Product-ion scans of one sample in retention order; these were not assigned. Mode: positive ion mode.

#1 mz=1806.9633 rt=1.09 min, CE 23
<peaks>
> 206.485=737
> 211.258=842
> 270.491=781
> 272.505=737
> 334.286=765
> 334.806=798
> 421.893=849
> 638.304=889
> 659.612=999
> 718.068=976
> 1224.978=962
> 1415.891=835
</peaks>

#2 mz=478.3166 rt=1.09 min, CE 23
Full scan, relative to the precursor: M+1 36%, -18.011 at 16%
<peaks>
> 51.842=865
> 72.960=843
> 87.812=839
> 88.384=817
> 90.839=847
> 94.345=957
> 95.604=900
> 102.742=839
> 119.684=870
> 150.601=826
> 183.400=999
> 263.277=940
> 268.935=830
> 311.597=837
</peaks>

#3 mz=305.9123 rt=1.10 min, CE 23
<peaks>
> 76.959=999
> 128.011=958
> 174.001=757
> 179.194=843
> 196.857=964
</peaks>

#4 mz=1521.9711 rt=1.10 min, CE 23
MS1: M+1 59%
<peaks>
> 153.705=137
> 178.524=137
> 189.055=139
> 231.286=142
> 268.377=127
> 355.479=124
> 615.086=129
> 1394.349=163
> 1521.975=999
</peaks>

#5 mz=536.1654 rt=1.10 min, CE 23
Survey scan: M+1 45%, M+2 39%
<peaks>
> 80.948=175
> 109.938=157
> 166.189=172
> 240.155=171
> 281.052=302
> 299.062=999
> 359.030=156
> 381.925=178
> 415.037=407
> 495.702=180
> 503.107=436
</peaks>

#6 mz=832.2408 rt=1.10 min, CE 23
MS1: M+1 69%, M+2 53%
<peaks>
> 92.964=56
> 128.111=59
> 149.805=63
> 202.066=98
> 220.891=57
> 221.085=88
> 239.095=173
> 281.051=103
> 299.062=309
> 355.070=999
> 359.031=68
> 415.038=149
> 429.088=139
> 503.108=180
</peaks>

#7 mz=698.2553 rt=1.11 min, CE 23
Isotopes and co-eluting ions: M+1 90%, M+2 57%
<peaks>
> 221.084=389
> 239.095=882
> 282.753=287
> 295.103=871
> 359.927=270
> 369.122=999
> 421.769=292
</peaks>

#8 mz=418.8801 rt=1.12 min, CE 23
<peaks>
> 87.044=914
> 98.980=999
> 190.062=965
> 206.202=945
> 306.178=963
</peaks>

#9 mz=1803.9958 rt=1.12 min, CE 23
<peaks>
> 249.957=742
> 347.833=826
> 767.819=818
> 823.937=712
> 1132.375=791
> 1180.859=999
> 1705.577=844
</peaks>

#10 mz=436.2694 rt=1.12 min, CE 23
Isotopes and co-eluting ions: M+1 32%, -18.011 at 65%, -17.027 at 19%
<peaks>
> 58.041=939
> 140.814=999
> 213.125=853
> 240.275=864
> 284.976=829
> 361.316=948
</peaks>

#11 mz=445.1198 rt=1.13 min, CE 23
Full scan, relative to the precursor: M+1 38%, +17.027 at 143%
<peaks>
> 119.989=407
> 165.929=360
> 169.846=386
> 359.028=999
</peaks>

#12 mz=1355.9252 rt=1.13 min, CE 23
<peaks>
> 188.211=873
> 224.078=847
> 336.948=861
> 505.034=924
> 965.954=895
> 1251.772=999
</peaks>

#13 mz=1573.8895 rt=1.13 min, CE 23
<peaks>
> 208.426=766
> 217.564=782
> 223.355=787
> 410.306=848
> 428.571=778
> 533.013=898
> 624.703=999
> 911.594=956
> 991.542=849
> 1363.584=897
</peaks>

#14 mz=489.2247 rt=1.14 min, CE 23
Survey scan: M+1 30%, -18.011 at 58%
<peaks>
> 116.962=64
> 160.811=74
> 210.023=79
> 258.734=68
> 267.312=83
> 271.144=68
> 309.093=77
> 418.995=169
> 489.226=999
</peaks>

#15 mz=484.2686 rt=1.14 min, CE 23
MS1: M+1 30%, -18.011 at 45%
<peaks>
> 64.959=359
> 65.072=372
> 70.103=350
> 81.876=432
> 125.106=343
> 134.851=488
> 279.822=356
> 484.274=999
</peaks>

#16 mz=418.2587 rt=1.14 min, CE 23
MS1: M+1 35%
<peaks>
> 58.006=879
> 103.021=929
> 180.780=881
> 221.834=928
> 251.285=922
> 253.006=911
> 282.905=980
> 328.696=904
> 329.092=999
</peaks>

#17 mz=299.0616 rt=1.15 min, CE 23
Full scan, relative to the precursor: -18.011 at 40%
<peaks>
> 225.127=999
> 299.062=913
</peaks>

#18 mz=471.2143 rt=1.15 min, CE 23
<peaks>
> 56.612=158
> 112.690=189
> 125.196=150
> 197.338=146
> 203.316=153
> 215.127=152
> 268.077=158
> 471.216=999
</peaks>

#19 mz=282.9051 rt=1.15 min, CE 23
<peaks>
> 54.088=748
> 57.104=820
> 94.645=861
> 98.795=922
> 114.286=861
> 114.382=798
> 134.249=999
> 134.539=927
> 141.965=871
> 174.502=870
> 237.005=800
</peaks>

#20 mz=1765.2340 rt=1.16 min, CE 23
<peaks>
> 222.903=716
> 225.818=757
> 233.536=768
> 268.050=824
> 329.096=817
> 626.234=885
> 1263.478=979
> 1484.183=999
</peaks>

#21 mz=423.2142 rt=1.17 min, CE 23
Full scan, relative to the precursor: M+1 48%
<peaks>
> 53.904=63
> 203.085=316
> 278.814=67
> 423.214=999
</peaks>

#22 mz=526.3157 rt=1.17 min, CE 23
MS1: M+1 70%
<peaks>
> 79.966=763
> 105.070=824
> 112.152=999
> 333.075=832
> 336.013=810
> 405.698=926
</peaks>

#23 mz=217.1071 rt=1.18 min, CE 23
<peaks>
> 155.070=244
> 217.106=999
</peaks>

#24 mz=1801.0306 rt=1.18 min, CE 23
<peaks>
> 152.512=999
> 174.555=941
> 218.079=915
> 474.318=974
</peaks>

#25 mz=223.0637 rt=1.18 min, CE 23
<peaks>
> 55.796=95
> 72.177=95
> 88.726=85
> 91.590=85
> 122.510=91
> 145.570=97
> 188.098=97
> 223.064=999
</peaks>

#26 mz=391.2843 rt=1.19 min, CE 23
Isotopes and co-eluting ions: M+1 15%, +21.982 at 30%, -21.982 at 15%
<peaks>
> 67.043=636
> 88.978=999
> 118.034=632
> 234.773=611
> 300.938=629
</peaks>

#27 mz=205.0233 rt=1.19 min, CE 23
<peaks>
> 46.075=72
> 51.011=70
> 75.016=72
> 88.978=208
> 95.066=71
> 205.023=999
</peaks>

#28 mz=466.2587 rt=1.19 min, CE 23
<peaks>
> 58.235=952
> 58.712=854
> 70.623=839
> 82.681=982
> 85.954=999
> 89.202=896
> 123.695=906
> 132.470=881
> 223.568=932
> 247.761=996
> 361.539=859
</peaks>

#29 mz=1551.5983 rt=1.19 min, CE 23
<peaks>
> 156.654=832
> 235.120=876
> 238.163=763
> 345.995=868
> 365.208=847
> 466.971=961
> 931.070=999
> 1001.684=999
> 1215.591=958
</peaks>

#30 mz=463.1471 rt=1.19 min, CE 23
<peaks>
> 72.097=454
> 109.095=434
> 113.121=476
> 202.066=999
> 285.882=469
> 306.772=454
</peaks>

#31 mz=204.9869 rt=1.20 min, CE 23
<peaks>
> 51.017=72
> 52.064=83
> 88.978=149
> 204.987=999
</peaks>

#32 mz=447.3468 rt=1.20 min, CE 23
<peaks>
> 52.636=959
> 54.792=780
> 58.558=921
> 64.511=900
> 71.217=933
> 85.990=867
> 126.641=999
> 192.334=851
> 254.076=921
> 283.008=986
</peaks>

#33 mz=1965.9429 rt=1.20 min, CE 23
<peaks>
> 192.668=831
> 199.373=748
> 204.512=781
> 263.237=778
> 303.689=800
> 318.750=999
> 323.918=762
> 329.003=832
> 396.146=863
> 435.165=984
> 435.493=849
> 1667.854=843
</peaks>

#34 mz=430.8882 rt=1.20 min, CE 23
<peaks>
> 70.089=213
> 148.058=226
> 202.066=354
> 360.028=413
> 361.026=999
</peaks>

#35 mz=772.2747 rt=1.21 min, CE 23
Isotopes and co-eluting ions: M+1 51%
<peaks>
> 80.948=999
> 180.888=692
> 221.085=907
> 253.014=715
> 301.170=772
> 330.123=770
> 369.124=933
</peaks>

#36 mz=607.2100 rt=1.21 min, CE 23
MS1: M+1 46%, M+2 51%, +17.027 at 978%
<peaks>
> 199.128=742
> 243.225=999
> 268.238=789
> 269.715=702
</peaks>

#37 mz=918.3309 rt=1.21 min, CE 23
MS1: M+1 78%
<peaks>
> 121.095=755
> 453.879=839
> 524.417=831
> 684.233=851
> 781.456=999
</peaks>

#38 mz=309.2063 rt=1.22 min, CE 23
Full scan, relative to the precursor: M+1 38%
<peaks>
> 50.114=796
> 56.117=708
> 57.961=999
> 66.260=871
> 68.523=763
> 77.741=779
> 79.558=707
> 83.174=799
> 182.273=768
> 281.371=889
</peaks>

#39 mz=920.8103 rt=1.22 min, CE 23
<peaks>
> 231.089=793
> 246.977=809
> 413.066=877
> 480.830=974
> 782.471=968
> 809.514=999
> 883.681=989
</peaks>

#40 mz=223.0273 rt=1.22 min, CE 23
<peaks>
> 132.990=963
> 155.994=999
</peaks>

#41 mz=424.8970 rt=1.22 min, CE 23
<peaks>
> 73.883=957
> 76.049=811
> 86.872=920
> 103.106=801
> 155.074=788
> 172.798=715
> 187.030=811
> 262.321=830
> 298.895=999
> 344.084=868
> 356.402=876
</peaks>

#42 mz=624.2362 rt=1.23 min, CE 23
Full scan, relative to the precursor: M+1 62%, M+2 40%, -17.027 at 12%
<peaks>
> 67.962=398
> 143.097=436
> 239.096=999
> 271.258=452
> 295.103=599
> 459.219=563
</peaks>

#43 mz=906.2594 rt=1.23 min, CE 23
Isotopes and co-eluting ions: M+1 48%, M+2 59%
<peaks>
> 95.928=431
> 134.859=435
> 355.070=999
> 477.877=428
> 580.227=428
> 816.781=443
</peaks>

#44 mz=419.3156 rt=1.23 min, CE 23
<peaks>
> 75.093=914
> 88.978=999
> 114.927=897
> 128.170=894
> 218.066=874
> 354.167=921
</peaks>

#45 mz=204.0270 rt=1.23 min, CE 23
<peaks>
> 82.984=111
> 101.113=117
> 119.935=119
> 123.872=122
> 130.939=129
> 134.033=117
> 186.098=131
> 204.027=999
</peaks>

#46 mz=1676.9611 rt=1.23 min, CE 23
<peaks>
> 152.089=877
> 235.984=999
> 276.638=866
> 474.434=867
> 831.652=848
> 1029.901=876
> 1030.980=839
> 1325.124=905
</peaks>

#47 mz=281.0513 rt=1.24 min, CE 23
<peaks>
> 105.853=500
> 135.840=400
> 145.098=429
> 281.051=999
</peaks>

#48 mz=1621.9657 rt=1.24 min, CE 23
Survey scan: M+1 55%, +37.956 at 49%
<peaks>
> 227.731=164
> 409.025=163
> 455.001=227
> 563.642=167
> 1621.959=999
</peaks>

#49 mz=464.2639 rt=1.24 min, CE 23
<peaks>
> 54.511=709
> 54.687=755
> 56.030=736
> 58.898=902
> 62.448=802
> 72.508=762
> 73.175=759
> 124.441=906
> 155.086=999
> 173.584=926
</peaks>

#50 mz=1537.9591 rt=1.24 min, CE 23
<peaks>
> 157.145=779
> 256.794=864
> 279.133=918
> 291.802=883
> 305.922=857
> 335.065=815
> 358.866=832
> 989.651=888
> 1006.092=999
</peaks>

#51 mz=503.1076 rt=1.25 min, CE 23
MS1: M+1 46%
<peaks>
> 53.936=164
> 142.170=206
> 149.045=243
> 167.056=391
> 259.295=175
> 281.052=189
> 299.062=999
> 324.833=161
> 336.361=159
> 344.314=191
> 344.975=218
> 415.037=713
</peaks>

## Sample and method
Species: Homo sapiens
Acquired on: Thermo Orbitrap Exploris 240
Material: cultured fibroblast cells
Time: 72 hours post infection
Treatment: mock infection
Strain: HFF-hTERT fibroblasts
Run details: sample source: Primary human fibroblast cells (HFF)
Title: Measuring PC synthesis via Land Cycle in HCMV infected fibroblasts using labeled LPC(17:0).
